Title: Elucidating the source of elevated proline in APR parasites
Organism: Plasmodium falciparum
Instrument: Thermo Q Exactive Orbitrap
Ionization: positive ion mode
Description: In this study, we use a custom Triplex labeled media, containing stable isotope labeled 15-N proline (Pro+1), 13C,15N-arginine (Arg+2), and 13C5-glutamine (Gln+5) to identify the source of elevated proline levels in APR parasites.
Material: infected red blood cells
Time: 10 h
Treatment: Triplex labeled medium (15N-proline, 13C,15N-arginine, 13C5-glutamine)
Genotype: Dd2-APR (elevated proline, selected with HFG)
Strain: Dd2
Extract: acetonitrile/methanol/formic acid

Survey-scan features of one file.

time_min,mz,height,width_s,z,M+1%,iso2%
3.19,637.307,4.8e5,2,1,35,-
3.19,123.092,3.7e5,47,-,-,-
3.19,654.333,2.3e5,2,1,33,-
3.19,152.071,2.7e5,24,-,-,-
3.19,674.700,2.6e5,24,1,28,-
3.22,673.699,4.0e5,31,-,-,-
3.22,647.197,3.7e5,27,-,-,-
3.22,648.168,3.5e5,15,-,-,-
3.22,77.038,2.1e5,6,-,-,-
3.25,664.200,1.8e5,11,-,-,-
3.25,647.698,2.9e5,32,-,-,-
3.25,348.128,2.8e5,19,-,-,-
3.27,77.038,2.1e5,2,-,-,-
3.29,674.201,3.0e5,29,-,-,-
3.32,77.038,2.1e5,3,-,-,-
3.34,462.351,2.2e5,2,1,31,-
3.35,184.986,4.3e5,55,-,-,-
3.36,676.161,6.1e5,12,1,42,-
3.36,141.984,1.8e5,42,-,-,-
3.37,208.064,1.7e5,14,-,-,-
3.38,139.988,4.7e5,45,-,-,-
3.38,111.021,3.0e5,26,-,-,-
3.38,653.146,2.8e5,5,-,-,-
3.38,77.038,2.0e5,3,-,-,-
3.38,186.982,1.9e5,32,-,-,-
3.40,462.351,2.3e5,2,-,-,-
3.42,114.092,5.0e5,19,-,-,-
3.43,138.055,4.2e5,25,-,-,-
3.43,144.066,2.0e5,15,-,-,-
3.44,356.068,6.4e5,19,-,-,-
3.44,713.147,1.9e5,16,-,-,-
3.44,172.957,1.8e5,1,-,-,-
3.45,462.351,2.3e5,1,-,-,-
3.46,733.180,2.4e5,13,1,49,-
3.46,653.146,2.1e5,3,-,-,-
3.47,731.182,6.6e5,14,1,42,-
3.48,679.182,9.7e5,13,-,-,-
3.48,694.173,1.8e5,11,-,-,-
3.50,714.155,3.0e5,22,-,-,-
3.50,77.038,2.2e5,11,-,-,-
3.51,462.351,9.0e5,2,1,32,31
3.52,729.141,1.9e5,12,-,-,-
3.57,399.252,3.5e5,74,-,-,-
3.57,640.189,1.7e5,19,2,92,-
3.58,630.156,2.3e5,10,-,-,-
3.58,462.351,1.1e6,1,-,-,-
3.58,637.307,4.6e5,1,-,-,-
3.58,123.092,3.4e5,2,-,-,-
3.58,464.347,3.4e5,2,-,-,-
3.58,339.290,3.2e5,2,1,16,-
3.58,654.333,2.1e5,1,-,-,-
3.59,77.038,2.5e5,2,-,-,-
3.60,125.091,6.0e5,15,-,-,-
3.60,125.043,2.8e5,9,-,-,-
3.61,462.351,5.1e5,1,-,-,-
3.61,123.092,3.1e5,1,-,-,-
3.62,77.038,2.2e5,4,-,-,-
3.62,123.092,3.4e5,1,1,9,-
3.62,170.082,4.5e5,16,-,-,-
3.65,462.351,1.1e6,1,1,31,24
3.65,226.181,5.6e5,72,1,16,-
3.65,144.983,5.3e5,6,-,-,-
3.65,172.957,2.6e5,2,-,-,-
3.66,701.173,2.3e5,10,-,-,-
3.67,462.351,6.7e5,1,1,29,-
3.67,123.092,3.4e5,1,-,-,-
3.67,150.068,2.6e5,53,-,-,-
3.68,118.066,9.5e5,1,-,-,-
3.68,717.202,9.6e5,10,1,43,35
3.68,700.175,5.1e5,9,-,-,-
3.69,680.193,2.9e5,10,-,-,-
3.69,662.204,2.8e5,10,1,41,-
3.69,73.798,1.8e5,5,-,-,-
3.69,123.092,3.6e5,1,1,13,-
3.71,185.129,3.7e5,15,-,-,-
3.71,123.092,3.8e5,1,1,12,-
3.71,715.162,2.7e5,10,1,66,-
3.71,462.351,1.1e6,1,1,33,33
3.71,651.147,1.1e6,2,-,-,-
3.71,653.146,3.4e5,1,-,-,-
3.71,702.173,1.8e5,10,-,-,-
3.72,671.158,6.4e5,11,1,41,-
3.72,699.168,4.9e5,7,-,-,-
3.72,653.125,2.1e5,2,-,-,-
3.73,144.983,5.6e5,2,1,6,-
3.74,637.307,7.1e5,1,1,28,-
3.74,228.196,6.2e5,73,-,-,-
3.74,654.333,2.8e5,1,-,-,-
3.74,415.212,2.7e5,1,-,-,-
3.74,673.158,2.6e5,12,1,39,-
3.75,339.290,2.7e5,2,1,23,-
3.75,313.274,2.3e5,2,1,22,-
3.75,651.147,1.4e6,1,-,-,-
3.75,653.146,3.6e5,1,-,-,-
3.75,686.116,1.8e5,1,1,44,67
3.75,172.957,1.7e5,2,-,-,-
3.76,151.097,6.0e5,18,-,-,-
3.76,717.166,2.3e5,12,1,47,32
3.77,657.135,3.7e5,12,1,25,-
3.77,659.184,2.1e5,11,-,-,-
3.77,118.065,1.0e6,3,-,-,-
3.77,634.152,5.5e5,13,1,40,11
3.77,665.167,3.4e5,10,-,-,-
3.77,670.126,3.1e5,11,1,34,-
3.78,121.040,4.7e5,2,-,-,-
3.78,633.145,2.2e5,11,-,-,-
3.78,669.118,2.8e5,10,-,-,-
3.79,664.163,8.4e5,11,-,-,-
3.79,700.139,2.9e5,11,-,-,-
3.79,77.038,2.6e5,11,-,-,-
3.80,653.125,4.2e5,2,-,-,-
3.80,620.163,4.0e5,12,-,-,-
3.80,668.113,2.4e5,8,-,-,-
3.81,121.040,8.1e5,2,-,-,-
3.81,118.066,9.7e5,1,-,-,-
3.81,462.351,6.5e5,2,-,-,-
3.83,118.065,1.2e6,3,-,-,-
3.83,123.092,3.4e5,28,-,-,-
3.83,89.060,2.0e5,33,-,-,-
3.84,462.351,9.1e5,1,1,30,29
3.84,651.147,1.0e6,4,1,54,29
3.87,77.038,2.5e5,3,-,-,-
3.88,139.051,5.8e5,12,-,-,-
3.89,339.290,2.9e5,2,-,-,-
3.89,480.361,2.1e5,2,-,-,-
3.89,385.347,2.1e5,1,-,-,-
3.89,686.116,1.9e5,1,-,-,-
3.89,121.040,1.2e6,8,1,7,-
3.91,77.038,2.8e5,1,-,-,-
3.95,462.351,1.1e6,1,1,30,27
3.96,118.066,1.2e6,1,-,-,-
3.98,648.167,6.7e5,12,1,45,-
3.98,684.144,3.7e5,12,-,-,-
3.98,651.187,1.0e6,9,1,22,5
3.99,705.185,1.9e5,8,-,-,-
4.01,214.181,4.4e5,15,1,18,-
4.02,703.187,4.6e5,8,1,43,-
4.02,174.957,2.0e5,26,-,-,-
4.02,685.152,6.6e5,8,1,50,31
4.06,110.020,7.6e5,5,-,-,-
4.07,283.050,2.2e5,68,-,-,-
4.09,442.061,2.7e5,49,-,-,-
4.09,209.056,3.2e5,18,-,-,-
4.10,245.077,3.4e5,18,1,16,-
4.10,391.054,3.0e5,70,-,-,-
4.10,450.049,2.2e5,50,-,-,-
4.10,338.051,1.2e6,68,-,-,-
4.10,446.055,8.0e5,67,-,-,-
4.10,342.045,4.0e5,69,-,-,-
4.10,713.068,2.3e5,39,-,-,-
4.11,336.054,6.4e5,62,-,-,-
4.11,393.051,2.9e5,49,-,-,-
4.11,340.048,1.0e6,62,-,-,-
4.11,179.041,4.6e5,64,-,-,-
4.11,287.045,2.5e5,60,-,-,-
4.12,448.052,5.1e5,67,-,-,-
4.12,177.044,4.5e5,64,-,-,-
4.12,480.361,2.0e5,1,1,31,-
4.12,478.346,1.7e5,1,-,-,-
4.12,501.055,3.1e5,61,-,-,-
4.12,150.068,2.8e5,57,-,-,-
4.14,499.058,4.0e5,67,-,-,-
4.15,314.092,2.4e5,11,-,-,-
4.15,110.020,1.1e6,7,-,-,-
4.15,551.633,1.8e5,9,-,-,-
4.16,195.123,5.4e5,20,-,-,-
4.17,444.058,7.1e5,67,-,-,-
4.17,298.097,3.8e5,11,-,-,-
4.17,285.047,3.4e5,61,-,-,-
4.18,715.065,1.9e5,40,-,-,-
4.18,550.630,4.0e5,11,-,-,-
4.18,414.301,2.3e5,12,1,36,-
4.18,214.010,2.0e5,15,-,-,-
4.21,462.351,1.1e6,3,1,24,-
4.22,214.057,1.9e5,11,-,-,-
4.24,494.813,2.0e5,2,-,-,-
4.24,471.797,1.7e5,2,-,-,-
4.26,478.346,3.2e5,2,-,-,-
4.26,637.307,3.0e5,2,-,-,-
4.26,480.361,2.6e5,3,1,29,-
4.26,385.347,1.9e5,3,-,-,-
4.26,444.385,1.7e5,3,-,-,-
4.26,426.374,1.7e5,3,-,-,-
4.26,497.061,3.4e5,68,-,-,-
4.26,711.071,2.0e5,48,-,-,-
4.26,98.512,9.9e5,10,-,-,-
4.27,214.122,1.9e5,1,-,-,-
4.27,154.044,1.7e5,14,-,-,-
4.28,653.143,5.2e5,7,-,-,-
4.29,214.101,2.4e5,15,-,-,-
4.29,214.170,2.2e5,21,-,-,-
4.30,214.055,2.1e5,2,-,-,-
4.30,285.084,4.8e5,14,-,-,-
4.30,119.069,2.7e5,16,-,-,-
4.30,187.225,2.6e5,10,-,-,-
4.30,214.008,2.5e5,8,-,-,-
4.35,462.351,1.2e6,2,1,26,28
4.36,150.055,2.7e5,1,-,-,-
4.36,520.510,2.0e5,5,1,40,-
4.39,550.630,3.2e5,7,-,-,-
